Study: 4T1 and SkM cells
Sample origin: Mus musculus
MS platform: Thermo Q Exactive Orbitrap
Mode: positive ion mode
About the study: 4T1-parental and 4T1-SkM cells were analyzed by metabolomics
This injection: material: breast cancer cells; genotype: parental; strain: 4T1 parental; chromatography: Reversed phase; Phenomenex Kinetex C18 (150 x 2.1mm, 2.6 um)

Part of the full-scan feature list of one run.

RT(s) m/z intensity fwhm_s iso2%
63 282.191 1.0e6 2 -
64 81.520 1.1e6 3 -
64 218.139 7.3e5 2 -
65 173.078 8.7e5 2 -
67 282.191 6.1e5 2 -
70 167.013 4.2e6 47 -
70 98.512 1.7e6 48 -
70 81.520 1.2e6 6 -
72 170.096 1.6e6 76 -
78 81.520 1.1e6 4 -
81 88.023 7.5e5 50 -
82 90.526 6.2e6 53 -
83 113.964 1.1e6 54 -
83 79.018 8.4e5 48 -
84 99.531 3.7e6 54 -
84 166.086 2.2e7 2 -
84 120.081 1.4e7 2 -
84 111.039 2.6e6 35 -
84 182.985 1.5e6 54 -
86 125.986 2.3e6 54 -
86 143.997 1.4e6 47 -
86 81.520 1.2e6 4 -
90 139.982 6.4e5 47 -
90 81.520 1.2e6 3 -
90 163.133 9.3e5 66 -
92 81.520 1.1e6 3 -
97 195.123 6.8e5 2 -
97 158.961 5.9e5 48 -
98 220.118 1.2e6 2 -
101 99.512 8.0e5 10 -
102 266.160 5.2e5 1 -
102 758.973 9.2e5 1 -
102 204.160 8.7e5 1 -
102 758.772 8.6e5 1 -
102 706.083 7.8e5 1 -
102 706.226 7.7e5 1 -
102 823.596 7.3e5 1 -
102 759.173 6.6e5 1 -
102 705.940 5.4e5 1 -
102 823.930 5.2e5 1 -
102 706.369 5.2e5 1 -
103 232.154 6.9e5 1 -
103 153.139 6.5e5 2 -
103 239.149 4.9e5 1 -
103 248.186 4.8e5 1 -
103 205.097 7.8e6 1 -
103 81.520 1.0e6 4 -
103 261.144 5.9e5 1 -
104 218.175 3.8e6 1 -
104 262.201 3.0e6 1 -
104 278.196 1.6e6 1 -
104 705.223 1.0e6 1 -
104 705.139 9.8e5 1 -
104 705.056 9.3e5 1 -
104 650.975 8.6e5 1 -
104 769.151 8.4e5 1 -
104 651.130 7.1e5 1 -
104 769.333 6.7e5 1 -
104 322.222 6.6e5 1 -
104 769.242 6.6e5 1 -
104 651.052 6.4e5 1 -
104 769.060 5.5e5 1 -
104 704.972 5.1e5 1 -
104 714.642 5.1e5 1 -
104 846.066 5.1e5 1 -
104 306.227 4.9e5 1 -
104 714.726 4.9e5 1 -
105 202.180 5.4e5 1 -
105 245.186 5.1e5 2 -
105 246.206 4.9e5 2 -
105 102.034 1.4e7 53 -
105 130.159 1.3e7 2 -
105 76.039 2.2e6 76 -
105 81.520 1.2e6 3 -
105 186.981 5.6e5 7 -
106 114.091 3.3e6 1 -
106 97.991 1.3e6 54 -
106 124.087 8.0e5 5 -
106 115.964 6.5e5 10 -
106 139.018 4.6e6 5 -
106 184.986 1.6e6 7 -
106 167.999 7.2e5 5 -
106 215.125 6.5e5 1 -
106 195.993 6.2e5 5 -
106 149.023 6.1e5 3 -
107 170.117 3.2e6 1 -
107 188.128 2.2e6 1 -
107 210.110 1.1e6 1 -
107 102.535 1.1e6 54 -
107 142.123 9.0e5 1 -
107 122.547 4.0e6 6 -
107 111.522 1.4e6 5 -
107 112.520 5.0e5 3 -
107 226.012 4.9e5 4 -
107 110.020 4.7e6 6 -
107 132.531 2.1e6 4 -
107 109.522 1.7e6 4 -
107 331.259 9.3e5 2 -
107 113.017 8.8e5 6 -
107 111.519 7.5e5 5 -
